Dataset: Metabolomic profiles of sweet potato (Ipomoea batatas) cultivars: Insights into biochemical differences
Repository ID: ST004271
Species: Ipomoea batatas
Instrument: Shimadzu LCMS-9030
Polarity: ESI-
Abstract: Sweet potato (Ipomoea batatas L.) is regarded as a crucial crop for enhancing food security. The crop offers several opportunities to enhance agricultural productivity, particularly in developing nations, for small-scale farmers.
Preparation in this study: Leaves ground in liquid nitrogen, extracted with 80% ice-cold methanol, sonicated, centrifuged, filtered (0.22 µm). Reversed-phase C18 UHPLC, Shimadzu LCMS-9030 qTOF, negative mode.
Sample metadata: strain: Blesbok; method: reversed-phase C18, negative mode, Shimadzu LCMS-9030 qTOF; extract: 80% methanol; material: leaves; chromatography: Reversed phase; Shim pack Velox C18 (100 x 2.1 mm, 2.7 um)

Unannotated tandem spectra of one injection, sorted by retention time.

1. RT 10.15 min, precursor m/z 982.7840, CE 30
ProductMz = 119.0342 125.0238 161.0452 179.0562 235.0827 277.2176 278.2202 287.0765 305.0888 379.1256 380.1293 397.1358 398.1396 415.1453 416.1466 657.3506 658.3556 675.3582 676.3627 936.5806
intensity = 4 5 5 3 8 100 48 5 5 50 10 71 34 16 5 22 36 15 29 13

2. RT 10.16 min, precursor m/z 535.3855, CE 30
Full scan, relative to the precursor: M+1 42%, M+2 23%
ProductMz = 379.1223
intensity = 100

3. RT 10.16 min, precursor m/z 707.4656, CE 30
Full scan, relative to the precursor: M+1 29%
ProductMz = 277.2170
intensity = 100

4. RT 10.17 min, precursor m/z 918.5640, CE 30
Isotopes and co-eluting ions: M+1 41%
ProductMz = 100.9336 130.9427
intensity = 30 100

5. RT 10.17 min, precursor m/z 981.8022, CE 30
ProductMz = 161.0443 179.0564 235.0817 277.2172 287.0756 319.2287 379.1248 397.1357 415.1443 565.2974 657.3486 675.3621 935.5769
intensity = 4 4 5 100 5 3 41 70 10 3 36 23 7

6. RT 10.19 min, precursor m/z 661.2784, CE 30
ProductMz = 152.9958 171.0063 199.1369 255.2337
intensity = 29 77 16 100

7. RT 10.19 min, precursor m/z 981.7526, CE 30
ProductMz = 125.0235 161.0459 179.0556 235.0815 277.2176 287.0780 305.0896 379.1253 397.1352 415.1457 657.3505 675.3621 935.5732
intensity = 4 3 3 7 100 4 3 46 62 12 42 28 7

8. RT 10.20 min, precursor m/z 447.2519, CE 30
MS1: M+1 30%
ProductMz = 279.2326
intensity = 100

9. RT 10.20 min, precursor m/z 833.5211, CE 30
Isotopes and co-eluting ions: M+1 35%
ProductMz = 787.6154 833.5179
intensity = 33 100

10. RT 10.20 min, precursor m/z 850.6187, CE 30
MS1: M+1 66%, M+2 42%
ProductMz = 814.6445 850.6137
intensity = 100 50

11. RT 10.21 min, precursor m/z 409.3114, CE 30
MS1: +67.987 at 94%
ProductMz = 409.3118
intensity = 100

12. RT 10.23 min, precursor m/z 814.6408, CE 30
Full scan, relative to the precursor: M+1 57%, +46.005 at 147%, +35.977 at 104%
ProductMz = 410.3648
intensity = 100

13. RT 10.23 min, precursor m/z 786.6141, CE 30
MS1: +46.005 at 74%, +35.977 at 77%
ProductMz = 126.5729 382.3337
intensity = 62 100

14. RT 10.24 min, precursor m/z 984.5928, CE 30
ProductMz = 277.2177 278.2238 379.1272 398.1398 500.7483
intensity = 76 92 83 100 50

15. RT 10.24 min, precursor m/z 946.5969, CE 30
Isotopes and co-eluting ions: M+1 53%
ProductMz = 100.9331 130.9443
intensity = 34 100

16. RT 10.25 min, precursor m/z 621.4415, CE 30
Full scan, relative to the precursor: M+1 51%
ProductMz = 133.8996
intensity = 100

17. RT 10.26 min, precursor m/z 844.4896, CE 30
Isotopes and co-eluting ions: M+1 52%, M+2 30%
ProductMz = 100.9330 130.9442
intensity = 29 100

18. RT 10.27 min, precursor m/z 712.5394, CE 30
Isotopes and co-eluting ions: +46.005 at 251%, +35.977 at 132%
ProductMz = 179.0548 461.4184 550.4824 712.5411
intensity = 100 37 83 75

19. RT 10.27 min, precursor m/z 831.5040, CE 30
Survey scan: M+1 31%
ProductMz = 277.2156 831.5069
intensity = 11 100

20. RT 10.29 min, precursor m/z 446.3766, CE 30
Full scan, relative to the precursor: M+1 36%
ProductMz = 163.0750 446.3772
intensity = 20 100

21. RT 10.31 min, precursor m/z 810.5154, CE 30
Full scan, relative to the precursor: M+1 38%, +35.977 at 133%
ProductMz = 730.3251
intensity = 100

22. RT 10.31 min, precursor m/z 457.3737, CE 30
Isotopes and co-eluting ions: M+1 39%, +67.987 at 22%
ProductMz = 313.2559 385.3142 457.3742
intensity = 17 100 27

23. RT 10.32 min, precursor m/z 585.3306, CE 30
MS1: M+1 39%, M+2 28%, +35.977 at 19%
ProductMz = 159.0844
intensity = 100

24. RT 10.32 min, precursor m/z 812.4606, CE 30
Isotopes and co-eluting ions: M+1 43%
ProductMz = 776.4440 812.4603
intensity = 54 100

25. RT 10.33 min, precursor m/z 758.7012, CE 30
ProductMz = 113.0236 119.0350 179.0555 271.2267 532.4738 550.4867 712.5391
intensity = 5 5 8 3 40 16 100

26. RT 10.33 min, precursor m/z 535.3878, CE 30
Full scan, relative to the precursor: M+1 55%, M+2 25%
ProductMz = 489.3772
intensity = 100

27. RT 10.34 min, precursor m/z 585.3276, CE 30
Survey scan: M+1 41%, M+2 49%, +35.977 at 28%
ProductMz = 159.0841
intensity = 100

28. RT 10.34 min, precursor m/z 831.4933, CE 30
ProductMz = 116.9294 117.9297 630.8710 831.5048
intensity = 43 19 18 100

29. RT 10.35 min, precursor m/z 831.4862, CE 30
ProductMz = 116.9281
intensity = 100

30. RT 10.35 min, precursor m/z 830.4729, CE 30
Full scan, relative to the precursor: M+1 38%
ProductMz = 116.9281
intensity = 100

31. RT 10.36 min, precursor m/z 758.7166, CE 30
ProductMz = 119.0349 179.0564 532.4745 550.4855 712.5381 712.7093
intensity = 5 7 39 14 100 4

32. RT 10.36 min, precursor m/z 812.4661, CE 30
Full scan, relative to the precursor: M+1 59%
ProductMz = 776.4445 812.4688
intensity = 96 100

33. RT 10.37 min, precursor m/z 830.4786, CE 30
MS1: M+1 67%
ProductMz = 116.9279 635.9919
intensity = 100 5

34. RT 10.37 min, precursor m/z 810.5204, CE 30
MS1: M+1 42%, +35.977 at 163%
ProductMz = 192.4265
intensity = 100

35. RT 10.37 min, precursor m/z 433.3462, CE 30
ProductMz = 265.1573
intensity = 100

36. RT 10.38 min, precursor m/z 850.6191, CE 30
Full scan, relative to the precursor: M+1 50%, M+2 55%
ProductMz = 814.6450 850.6191
intensity = 100 33

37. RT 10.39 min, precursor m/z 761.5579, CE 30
ProductMz = 713.5429 715.5459
intensity = 32 100

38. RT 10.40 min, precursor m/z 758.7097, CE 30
ProductMz = 113.0237 119.0344 179.0556 532.4742 550.4845 712.5385 712.7238
intensity = 4 7 6 34 17 100 3

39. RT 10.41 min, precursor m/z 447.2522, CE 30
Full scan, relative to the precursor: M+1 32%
ProductMz = 279.2329
intensity = 100

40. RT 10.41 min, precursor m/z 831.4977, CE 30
ProductMz = 116.9289 117.9276 831.5032
intensity = 83 38 100

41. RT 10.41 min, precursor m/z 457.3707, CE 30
ProductMz = 313.2558 385.3137 457.3718
intensity = 19 100 38

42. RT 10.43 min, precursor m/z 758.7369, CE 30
ProductMz = 119.0350 179.0553 532.4742 550.4846 712.5386
intensity = 7 7 35 19 100

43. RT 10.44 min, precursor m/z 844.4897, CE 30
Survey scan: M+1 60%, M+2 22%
ProductMz = 100.9334 130.9441
intensity = 62 100

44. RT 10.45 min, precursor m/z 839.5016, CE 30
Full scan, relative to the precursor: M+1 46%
ProductMz = 839.5011
intensity = 100

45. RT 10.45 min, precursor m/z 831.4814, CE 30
ProductMz = 565.5048
intensity = 100

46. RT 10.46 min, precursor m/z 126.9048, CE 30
ProductMz = 126.9058
intensity = 100

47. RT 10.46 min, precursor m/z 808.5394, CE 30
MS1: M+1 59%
ProductMz = 712.5412
intensity = 100

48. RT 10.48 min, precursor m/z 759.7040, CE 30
ProductMz = 119.0348 143.0348 179.0558 532.4711 533.4784 551.4871 713.5425 713.7155
intensity = 7 4 8 3 30 14 100 6

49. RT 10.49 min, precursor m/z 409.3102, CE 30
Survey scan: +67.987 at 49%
ProductMz = 409.3134
intensity = 100

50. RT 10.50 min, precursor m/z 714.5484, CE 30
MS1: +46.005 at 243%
ProductMz = 552.4899 714.5504
intensity = 60 100

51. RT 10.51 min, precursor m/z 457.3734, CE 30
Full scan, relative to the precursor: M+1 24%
ProductMz = 295.2403 385.3147 457.3742
intensity = 9 100 40
